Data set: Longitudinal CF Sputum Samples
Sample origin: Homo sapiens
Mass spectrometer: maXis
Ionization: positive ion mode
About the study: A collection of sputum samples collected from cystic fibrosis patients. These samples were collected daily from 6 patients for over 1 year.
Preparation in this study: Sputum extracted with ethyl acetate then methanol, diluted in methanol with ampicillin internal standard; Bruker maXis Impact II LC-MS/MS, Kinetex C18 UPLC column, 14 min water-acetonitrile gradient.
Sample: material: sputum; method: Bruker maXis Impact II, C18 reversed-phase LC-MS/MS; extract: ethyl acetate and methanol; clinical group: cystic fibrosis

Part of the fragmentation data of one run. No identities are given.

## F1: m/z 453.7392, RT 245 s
mz,intensity
120.0775,999
451.2320,772
86.0928,547
230.0769,387
417.2460,376
304.1622,340
202.0806,334
185.0541,330
271.1769,287
87.0508,285
175.1181,267
288.2036,266
143.0427,245
249.1236,242
201.1223,238
88.0341,216
184.0709,194
452.2345,181
229.1540,181
269.1257,175
277.1184,155
70.0597,151
167.0448,137
213.0504,137
281.1155,134
129.0999,133
416.1956,128
98.0190,111

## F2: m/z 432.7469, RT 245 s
mz,intensity
129.0993,999
120.0778,342
157.0587,284
86.0920,212
203.0661,177
175.0702,175
159.0900,167
84.0751,129
260.0862,129
393.2507,124
188.0689,123
115.0473,122
242.1840,115
201.1224,111
256.1636,97
72.0753,88
166.0847,80
70.0596,67
270.1830,61
110.0643,59
131.0749,59
226.1155,57
341.2548,55
331.1639,52
130.1012,52
88.0337,52
130.0486,50
313.1533,49

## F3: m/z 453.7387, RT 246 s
mz,intensity
120.0776,999
86.0920,944
451.2325,780
304.1620,371
417.2453,348
202.0819,347
271.1759,333
175.1175,325
184.0679,303
129.0992,284
452.2345,284
201.1224,279
249.1229,260
288.2038,259
185.0547,242
230.0753,235
143.0423,218
269.1257,215
87.0506,210
251.1124,185
281.1147,181
157.0586,176
102.0514,165
277.1169,158
84.0754,150
115.0832,134
167.0416,132
88.0340,131

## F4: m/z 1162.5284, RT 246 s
mz,intensity
615.3344,999
616.3404,284
383.1962,146
1162.5258,109
548.2017,92
496.2791,91
815.3608,82
716.3806,79
530.1898,77
617.3453,41
447.1533,40
597.3260,40
468.2792,39
384.1988,39
268.1640,36
497.2889,35
797.3559,32
816.3693,31
549.2087,30

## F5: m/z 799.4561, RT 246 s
mz,intensity
300.1562,999
399.2260,742
187.1059,416
86.0921,385
187.0713,225
512.3110,211
301.1574,206
613.3538,197
400.2276,191
288.1545,182
272.1608,134
215.1389,133
136.0719,121
401.2018,120
129.0987,118
110.0663,117
263.1399,96
288.1205,96
500.2795,96
70.0593,90
413.2430,89
614.3595,86
201.1254,85
120.0742,84
213.1631,80
84.0752,77
330.1679,74
314.2116,73

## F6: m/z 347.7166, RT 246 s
mz,intensity
110.0670,999
223.1561,745
251.1492,737
86.0921,543
120.0782,386
302.1611,284
178.1321,214
344.1751,212
136.0776,208
201.1211,134
70.0610,125
224.1605,122
268.1782,118
203.1375,105
132.0981,104
138.0632,104
316.1794,104
159.0890,103
250.1637,103
227.1141,99
263.1400,97
252.1534,91
115.0862,90
121.0816,81
233.1401,76

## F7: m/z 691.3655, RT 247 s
mz,intensity
229.1175,999
187.1063,827
201.1203,795
342.2024,529
86.0903,472
136.0729,387
129.0995,246
120.0773,182
287.0997,174
230.0743,150
205.0965,149
185.0908,144
350.1682,140
159.0741,127
263.1400,121
84.0761,120
230.1199,116
102.0490,109
70.0598,106
110.0694,98
375.1517,90
101.0658,88
343.2071,87
187.1407,85
188.1066,84
229.1526,79
274.1053,78
422.1716,78

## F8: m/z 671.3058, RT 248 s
mz,intensity
120.0778,999
559.3556,884
655.4102,550
86.0912,469
197.1008,389
313.1549,383
212.1026,373
282.1908,365
143.0799,362
217.0814,344
155.0788,330
230.1159,320
159.0889,309
136.0735,300
129.0987,285
560.3596,285
310.1877,280
166.0835,274
102.0504,266
215.1393,264
542.3292,254
341.1465,246
227.1037,243
395.2766,235
70.0583,218
104.0486,211
157.1053,208
189.0836,202

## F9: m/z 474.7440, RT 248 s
mz,intensity
200.1384,999
215.1391,809
86.0915,808
120.0771,612
159.0893,435
129.0991,399
70.0601,250
84.0754,243
170.0579,237
183.1110,194
130.0623,182
110.0678,157
155.1167,150
141.0999,137
228.1336,130
229.1555,125
201.1375,122
132.0782,119
136.0734,119
245.1858,116
201.1203,108
199.1790,102
255.0984,96
233.1635,90
214.0957,89
244.1297,88
263.1398,86
274.2138,83

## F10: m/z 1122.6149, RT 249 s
mz,intensity
514.2875,999
609.3375,745
496.2532,373
515.2918,258
328.1630,241
610.3388,209
1122.6121,178
592.3103,169
396.2265,165
214.1172,157
906.5020,153
304.1497,150
795.4561,148
283.1402,131
217.1176,126
298.1766,125
581.3461,100
497.2585,98
627.3721,96
282.1812,79
907.5032,73
212.1016,72
425.2134,70
579.3516,63
479.2266,63
796.4705,62
495.2932,60
510.2676,53

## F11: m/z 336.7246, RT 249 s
mz,intensity
299.2195,999
86.0919,457
327.2159,278
214.1280,250
169.1075,221
282.1921,158
197.1008,152
186.1328,144
132.0980,131
74.0550,124
112.0829,102
300.2233,90
155.0800,85
326.2302,82
157.1065,82
231.1575,81
233.1487,57
328.2179,55
154.0942,42
127.0840,38
120.0777,37
310.1860,37
187.1389,36
309.2053,35
215.1288,32

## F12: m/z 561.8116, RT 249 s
mz,intensity
217.1166,999
186.1216,458
86.0912,426
70.0601,316
120.0769,306
212.1001,294
214.1176,290
283.1417,250
169.0948,244
129.0984,200
328.1612,196
211.1420,179
183.1484,158
298.1755,155
304.1510,142
110.0656,137
282.1809,128
218.1174,127
286.1411,127
159.0907,119
84.0763,114
200.1375,111
136.0739,109
514.2906,107
185.0898,106
101.0663,99
141.0981,99
171.1114,98

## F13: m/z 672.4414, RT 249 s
mz,intensity
672.4363,999
559.3557,292
86.0919,252
120.0772,202
655.4156,132
282.1920,120
201.1229,118
70.0597,117
197.1028,110
423.2735,105
310.1858,95
129.1000,92
215.1366,92
233.1482,86
560.3580,83
136.0744,82
159.0894,80
268.1683,79
169.1067,75
395.2840,72
84.0400,65
656.4261,58
214.1283,57
299.2259,55
243.1337,54
244.1331,54
84.0744,54
157.1069,54

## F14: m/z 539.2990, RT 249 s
mz,intensity
120.0772,999
110.0674,427
86.0920,409
129.0997,342
70.0602,218
177.1022,189
169.1319,187
197.1275,186
136.0707,162
84.0769,143
227.1018,119
121.0792,113
102.0506,107
215.1394,104
186.1246,101
243.1338,100
201.1219,95
199.1069,90
159.0899,89
72.0752,88
132.0977,85
143.1133,83
84.0396,80
183.1473,80
116.0659,70
200.1397,67
265.1218,66
129.0650,65

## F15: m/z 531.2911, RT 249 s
mz,intensity
215.1379,999
120.0774,597
86.0921,420
70.0597,350
84.0392,178
129.0992,178
201.1214,148
159.0885,143
136.0710,127
442.2038,120
173.1271,104
314.1457,102
216.1396,78
252.1082,72
459.2332,68
207.1119,62
101.0672,61
229.1185,61
132.0995,58
331.1683,58
227.1123,56
72.0738,55
110.0667,55
258.1447,53
243.1358,52
166.0848,51
235.1068,51
185.1264,50

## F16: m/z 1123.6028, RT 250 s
mz,intensity
514.2884,999
610.3207,483
497.2377,364
515.2892,213
304.1513,159
298.1757,156
609.3356,146
329.1457,132
611.3256,127
907.4926,115
217.1183,111
282.1799,106
795.4576,90
283.1425,89
426.2001,87
496.2532,81
1123.6074,77
396.2270,76
593.2997,72
627.3743,71
212.1019,69
498.2425,68
582.3273,66
516.2928,57
328.1619,56
908.4972,52
579.3529,50
820.4604,46

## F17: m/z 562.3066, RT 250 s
mz,intensity
217.1177,999
187.1060,927
86.0918,579
169.0950,478
120.0773,423
70.0594,375
129.1001,329
329.1450,318
282.1839,308
173.1262,308
298.1747,284
215.1022,262
183.1477,260
157.0953,249
426.2005,242
304.1512,237
110.0667,227
201.1226,225
212.1001,223
136.0731,218
283.1420,215
186.1233,215
217.0811,212
143.1154,203
211.1445,196
101.0678,183
286.1439,177
185.0901,171

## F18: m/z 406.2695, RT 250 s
mz,intensity
129.0993,999
326.1713,834
183.1468,529
86.0922,523
84.0766,411
120.0776,250
104.0491,241
211.1428,214
327.1734,182
70.0598,177
229.1539,175
72.0757,139
110.0680,133
219.0796,96
226.1556,94
197.1598,93
258.1451,91
371.2281,90
118.0813,82
171.0740,80
235.1080,77
339.2449,75
195.1106,69
237.1332,69
184.1490,67
199.1013,67
87.0937,66
159.0896,61

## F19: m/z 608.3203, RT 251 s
mz,intensity
187.1421,999
215.1378,789
86.0914,523
201.1211,378
120.0775,270
129.0998,266
277.1184,240
70.0601,214
136.0723,190
84.0771,185
166.0841,170
229.1165,170
110.0672,168
200.1393,153
159.0903,139
394.1975,130
188.1462,125
216.1425,106
226.1199,106
187.1048,100
202.1247,99
230.1174,97
314.2104,95
263.0993,93
101.0653,91
231.1109,88
197.0970,87
183.1095,83

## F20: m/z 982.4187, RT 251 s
mz,intensity
300.1554,999
392.1439,437
389.1522,387
235.1076,348
419.2303,314
185.1253,296
263.1017,287
258.1090,283
407.1626,276
150.0570,266
240.0971,266
447.2185,250
576.2640,247
120.0765,244
463.1834,234
157.1317,225
704.3280,215
277.1172,186
982.4099,168
548.2695,165
101.0654,163
261.0900,162
833.3604,157
86.0926,151
406.1834,150
390.1349,146
536.2076,145
649.2450,145

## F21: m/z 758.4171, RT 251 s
mz,intensity
187.1064,999
86.0915,141
288.1552,138
70.0596,122
188.1081,121
201.0869,110
173.0902,76
357.1415,63
215.1404,45
129.0997,44
199.1061,40
288.1207,39
230.1502,38
529.2979,38
72.0753,37
300.1533,35
628.3683,34
84.0760,34
102.0508,32
270.1451,31
470.2251,31
171.1098,30
527.3168,30

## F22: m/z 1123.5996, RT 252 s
mz,intensity
514.2901,999
610.3214,513
497.2373,410
515.2897,205
298.1772,149
329.1475,149
907.4913,147
304.1465,111
1123.6068,110
611.3157,101
426.2010,96
593.2928,94
496.2782,85
582.3257,81
498.2393,81
283.1405,75
795.4635,74
217.1210,71
396.2264,70
627.3688,68
516.3016,66
908.4913,60
282.1845,58
169.0964,51
707.3727,51
628.3796,46
594.2849,42
469.2372,40

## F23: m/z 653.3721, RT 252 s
mz,intensity
173.1271,999
86.0915,794
129.0996,478
136.0741,392
258.1407,266
120.0776,200
143.1151,186
201.1233,178
215.1370,178
84.0750,177
101.0670,154
171.1110,154
302.1547,154
70.0601,139
110.0683,134
228.1307,134
217.1359,125
84.0385,124
174.1291,117
203.1011,111
207.1105,111
240.1342,110
199.1786,104
169.0962,102
197.1288,101
329.1852,97
199.1078,95
223.1536,94

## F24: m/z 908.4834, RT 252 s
mz,intensity
471.2564,999
325.1872,329
325.1502,315
212.1022,292
472.2592,290
297.1534,243
438.2356,151
454.2287,125
297.1890,122
762.4103,116
260.1638,104
326.1931,74
584.3445,73
439.2381,60
187.1046,59
213.1029,58
86.0910,56
280.1659,55
410.2404,54
228.1358,53
147.0753,49
129.0993,48
326.1522,47
453.2456,47
298.1770,45
473.2657,42
70.0609,41
136.0716,41

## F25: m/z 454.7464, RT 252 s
mz,intensity
129.0989,999
86.0919,983
212.1026,742
297.1550,730
147.0720,422
130.0458,383
120.0775,313
70.0598,298
184.1032,271
84.0405,214
200.1391,205
84.0780,194
229.1515,192
101.0657,174
110.0666,170
325.1890,163
254.1620,154
169.0594,150
280.1667,140
72.0754,134
325.1505,133
167.0864,106
298.1608,104
253.1295,95
186.1233,92
233.1550,90
213.1050,88
141.0643,87

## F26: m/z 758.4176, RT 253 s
mz,intensity
187.1063,999
288.1544,149
86.0918,139
70.0595,107
188.1093,100
201.0867,95
129.0991,72
173.0898,66
300.1572,53
84.0764,45
215.1368,44
72.0762,40
171.1112,40
357.1401,40
102.0499,38
230.1509,36
470.2287,36
589.2798,34
199.1055,34
529.2947,34
628.3683,32
288.1186,32

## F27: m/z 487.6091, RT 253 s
mz,intensity
86.0915,999
215.1375,669
243.1342,516
120.0777,362
136.0723,258
129.0985,235
132.0982,162
197.1268,151
182.0797,146
84.0746,138
199.1795,137
143.1153,132
242.1510,123
110.0670,114
165.0531,103
244.1356,100
102.0495,97
202.0810,94
101.0682,88
356.2184,87
84.0429,84
171.1096,82
87.0947,79
159.0908,79
225.1221,79
245.1870,77
183.1467,76
257.1606,67

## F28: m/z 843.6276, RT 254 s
mz,intensity
346.1256,999
328.1144,858
245.0768,735
267.1352,665
120.0779,662
843.6310,584
159.0892,493
217.0822,488
491.1815,465
136.0738,444
86.0909,438
509.1857,416
166.0835,361
226.1534,289
816.3892,273
130.0621,261
70.0595,215
687.3448,214
102.0536,203
237.1237,192
265.1177,182
268.1357,163
463.2038,159
616.3104,159
132.0774,154
129.0994,153
817.3912,153
243.1288,147

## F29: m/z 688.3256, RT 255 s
mz,intensity
383.1938,999
186.1220,800
86.0911,661
343.1636,546
214.1182,531
201.1227,473
384.1954,336
120.0764,318
250.1197,302
155.0788,288
229.1180,269
215.1385,254
136.0724,252
615.3363,231
268.1649,230
70.0597,225
129.0989,191
159.0755,176
159.0874,176
171.1104,170
243.1311,170
496.2786,170
277.1557,162
187.1071,156
278.1154,156
110.0665,153
127.0840,150
589.2315,143

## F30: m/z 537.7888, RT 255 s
mz,intensity
201.1227,999
86.0923,557
120.0777,488
129.0984,354
110.0670,235
274.1028,235
70.0598,224
243.1330,164
229.1536,157
84.0753,156
183.1486,147
171.1099,141
102.0500,138
132.0966,121
156.1025,105
314.1703,105
187.1074,103
235.1151,103
157.0983,102
159.0906,97
286.1432,97
159.0755,93
199.1024,93
321.1641,93
136.0721,90
215.1373,87
84.0422,82
169.1261,78

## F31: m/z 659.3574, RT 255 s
mz,intensity
301.1136,999
86.0912,368
101.0669,360
129.0993,323
229.1539,276
414.1978,274
120.0788,187
190.0825,148
226.1535,144
386.2069,139
173.0565,139
201.1200,138
197.1282,135
136.0730,120
302.1169,118
110.0680,114
499.2904,109
215.1373,106
145.0572,104
132.0995,100
228.0979,99
159.0890,95
369.1718,91
70.0598,84
187.1049,84
203.0948,84
84.0393,81
283.1065,75

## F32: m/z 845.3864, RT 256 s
mz,intensity
245.0771,999
328.1153,855
346.1258,734
267.1337,577
217.0819,539
120.0781,461
491.1762,400
166.0852,378
136.0726,305
226.1540,299
816.3865,258
687.3460,256
509.1890,243
265.1187,223
237.1219,211
459.2480,209
355.1990,198
70.0595,175
86.0922,175
129.0995,171
102.0510,161
74.0549,149
84.0399,141
329.1183,140
249.1236,138
347.1314,131
502.2703,130
817.3941,126

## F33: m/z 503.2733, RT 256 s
mz,intensity
120.0778,999
86.0922,657
72.0749,454
201.1219,391
230.0771,314
110.0674,223
143.1142,204
129.0994,203
136.0743,195
173.1274,192
288.2042,177
84.0757,170
451.2282,168
169.0950,167
70.0603,160
175.1177,157
249.1254,152
329.1451,149
271.1759,148
277.1165,142
132.0985,138
102.0515,135
417.2414,127
226.1189,121
251.1195,117
229.1526,116
84.0388,112
159.0883,107

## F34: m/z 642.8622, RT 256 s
mz,intensity
86.0920,999
201.1219,943
129.0984,734
229.1180,411
242.1861,293
120.0783,257
187.1070,246
102.0511,199
110.0671,192
70.0589,190
132.0993,174
215.1378,165
229.1524,158
84.0767,138
352.1537,124
84.0387,121
159.0920,121
531.2568,119
297.1632,101
87.0973,99
136.0728,97
156.0983,89
314.1282,87
213.0876,86
243.1338,86
228.1327,83
116.0662,82
283.1793,82

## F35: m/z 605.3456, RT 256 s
mz,intensity
129.0988,999
86.0915,635
159.0887,478
226.1194,411
84.0767,387
120.0780,357
102.0503,239
386.1796,203
186.1232,191
548.2784,187
215.1369,166
515.2216,157
187.1391,153
173.1258,147
201.1228,130
209.0918,126
84.0397,117
335.1374,110
398.2767,109
547.7890,109
487.2279,103
197.1628,102
231.1017,99
199.1783,95
499.3260,89
136.0719,87
356.2302,85
243.1465,85

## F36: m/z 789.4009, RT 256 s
mz,intensity
228.1340,999
200.1389,721
343.1624,645
201.1236,365
229.1178,315
86.0915,287
398.1674,202
344.1467,198
211.1076,185
342.2037,183
284.1252,177
70.0600,168
219.1348,166
316.1511,161
173.1259,155
326.1364,151
287.1361,139
183.1118,128
456.2445,119
213.0873,107
136.0721,100
467.2184,94
203.0663,91
457.2333,90
431.1812,88
785.4398,88
628.3336,80
270.1100,76

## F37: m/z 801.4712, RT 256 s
mz,intensity
500.3095,999
270.1461,610
369.2131,521
187.1432,479
553.2994,437
456.2486,429
357.1790,414
215.1380,405
571.3069,400
252.1358,392
339.1681,332
302.1704,313
171.1094,295
199.1053,281
652.3734,279
801.4698,270
670.3744,265
587.3385,246
86.0922,244
341.2197,235
535.2903,215
181.0966,207
501.3105,202
304.1132,201
136.0736,173
120.0779,168
428.2511,162
671.3772,157

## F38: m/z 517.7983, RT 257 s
mz,intensity
129.1009,999
143.1163,719
86.0914,613
120.0786,515
331.1630,310
260.0892,286
72.0750,261
197.1275,250
428.2634,214
359.1595,205
171.1107,189
203.0636,181
84.0773,176
205.0963,165
70.0588,162
159.0894,160
242.1879,149
242.1494,136
110.0668,130
84.0392,118
175.0729,107
169.1303,104
102.0504,103
215.1426,103
229.1555,99
173.1273,98
284.1264,95
261.0930,94

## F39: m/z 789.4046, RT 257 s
mz,intensity
228.1323,999
200.1378,877
342.2024,808
343.1614,764
201.1230,638
398.1701,587
86.0918,564
287.1342,551
229.1182,464
213.0873,430
173.1269,401
213.1591,368
203.1013,334
120.0783,286
129.0997,275
243.1335,269
211.1069,265
70.0598,260
185.1636,236
441.2742,235
183.1111,229
84.0395,227
380.1502,216
72.0763,207
628.3304,202
370.1733,199
343.2036,198
270.1105,193

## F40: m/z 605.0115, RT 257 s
mz,intensity
159.0897,999
129.0988,945
86.0924,898
84.0751,490
186.1217,470
386.1795,297
187.1403,293
215.1365,286
226.1180,286
70.0588,284
120.0786,217
102.0520,215
173.1256,198
201.1195,186
136.0734,166
335.1423,155
243.1357,154
548.2803,151
197.1279,143
515.2203,143
199.1800,138
231.0980,134
547.7873,134
115.0828,131
110.0674,131
167.1161,129
185.1283,123
254.1293,123

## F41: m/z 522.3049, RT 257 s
mz,intensity
86.0919,999
120.0779,965
428.2635,457
129.0975,418
110.0672,362
84.0401,356
169.1310,351
84.0756,308
242.1477,239
231.1120,230
70.0587,213
101.0666,213
171.1117,198
197.1282,189
201.1240,184
510.3059,182
143.1163,174
331.2117,169
136.0751,167
199.1784,162
232.1351,157
248.1406,148
254.1517,148
121.0828,144
217.1315,135
411.2338,135
173.1301,131
393.2225,129

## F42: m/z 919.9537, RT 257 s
mz,intensity
398.1688,999
287.1364,648
628.3329,523
917.4868,475
86.0925,267
331.1270,257
213.0863,252
231.1702,231
244.0957,225
270.1101,222
186.0868,220
585.3062,212
629.3354,191
497.2373,189
399.1720,187
349.1378,185
370.1750,177
677.9730,169
201.1227,167
380.1549,161
240.1332,155
129.0995,145
132.0999,145
229.1559,141
621.3247,137
70.0592,134
789.9909,134
175.0718,132

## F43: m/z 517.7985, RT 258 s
mz,intensity
120.0775,999
173.1266,879
201.0859,527
129.0995,429
201.1223,410
86.0918,316
102.0511,295
84.0398,279
84.0755,216
242.1494,144
177.1008,129
228.1690,124
370.2457,123
499.3251,121
90.0505,113
121.0807,108
103.0521,101
205.0974,91
228.1333,87
186.1262,78
72.0758,74
277.1183,69
219.0965,68
202.1240,68
185.1257,67
300.1909,66
155.0794,65
313.2235,63

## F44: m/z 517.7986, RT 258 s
mz,intensity
120.0776,999
173.1271,767
129.0997,434
201.0852,401
201.1216,349
86.0920,320
102.0510,293
84.0397,269
84.0761,229
90.0505,171
155.0806,130
242.1495,113
174.1288,109
228.1697,108
177.1008,101
121.0816,93
370.2457,91
499.3221,88
185.1283,80
103.0508,76
299.2067,69
157.1326,67
481.3181,67
231.1496,66
205.0957,66
277.1172,66
219.0975,64
300.1916,62

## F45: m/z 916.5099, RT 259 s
mz,intensity
159.0890,999
326.1708,698
916.5114,501
258.1095,476
227.1015,470
785.4140,430
216.0955,394
386.2040,382
368.1934,377
542.3151,372
544.2271,367
234.1436,358
104.0483,356
572.2200,354
471.2935,338
499.2865,323
481.2769,313
398.1723,311
287.1382,307
327.1773,306
600.3321,306
453.2825,294
628.3266,294
371.1900,291
299.1757,290
582.3227,290
497.2346,280
469.2412,277

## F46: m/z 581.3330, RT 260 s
mz,intensity
129.0991,999
86.0914,612
186.1224,385
84.0756,377
226.1192,360
212.1021,350
386.1797,317
515.2216,250
325.1843,224
233.1492,197
132.0991,193
120.0779,173
299.2082,165
184.1075,145
101.0669,138
200.1005,137
214.1189,124
398.2763,121
102.0516,121
70.0590,113
209.0923,113
243.1439,113
183.0756,106
74.0541,102
187.1420,101
387.1810,97
72.0758,94
369.1523,93

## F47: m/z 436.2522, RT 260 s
mz,intensity
129.0995,999
386.1796,832
86.0916,536
226.1221,461
84.0760,459
314.1949,398
84.0389,369
186.1218,354
271.1518,306
209.0938,304
102.0512,277
215.1385,208
132.0991,176
369.1562,175
243.1486,163
112.0840,161
233.1495,159
120.0776,145
267.1803,120
387.1839,117
184.1069,116
88.0354,110
254.1254,107
398.2758,104
339.2030,102
212.1056,100
227.1229,95
70.0601,92

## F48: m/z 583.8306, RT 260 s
mz,intensity
129.0994,999
86.0918,711
212.1018,482
186.1220,478
226.1207,428
84.0758,376
386.1802,366
325.1879,291
233.1483,288
515.2213,282
200.1017,220
299.2076,185
132.0982,182
548.2785,176
215.1376,172
183.0749,141
102.0511,138
214.1179,136
299.1701,135
209.0936,134
314.1895,133
70.0597,130
101.0687,130
187.1409,126
398.2773,123
243.1459,121
118.0826,112
130.1019,112

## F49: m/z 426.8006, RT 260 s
mz,intensity
86.0920,999
226.1539,359
129.0996,358
283.1778,234
382.2468,226
199.1808,226
197.1277,215
155.0796,200
132.1009,197
127.0840,155
157.1320,138
203.1385,122
70.0594,83
265.1636,79
225.1215,78
84.0769,78
227.1701,74
84.0406,69
200.1813,65
325.2220,63
284.1834,50
268.1584,48
383.2453,46
396.2623,42
354.2501,40
364.2263,37
120.0753,36
141.0628,36

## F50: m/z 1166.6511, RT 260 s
mz,intensity
641.3638,999
1166.6471,383
642.3671,284
526.3015,209
524.2845,185
453.2509,177
850.4764,143
667.3427,108
754.4489,106
978.5334,105
325.1869,92
624.3372,89
413.2135,87
737.4004,78
755.4485,77
498.2897,66
326.1913,55
967.5773,48
851.4677,44
473.2450,43
861.4567,41
1050.5853,41
525.3004,41
297.1946,40
317.1828,40
454.2551,40
643.3615,40
415.2571,39

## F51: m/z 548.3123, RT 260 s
mz,intensity
110.0669,999
86.0916,711
159.0894,570
212.1012,556
132.0992,539
229.1523,477
120.0775,406
253.0938,405
189.1216,306
216.1002,275
191.1179,267
297.1552,265
367.1387,265
325.1867,255
143.1159,253
316.1315,252
129.0998,251
342.1760,238
72.0760,237
243.1094,231
325.1501,228
455.2632,198
70.0604,197
349.1245,195
225.1005,189
201.1243,188
288.1359,188
130.0629,175
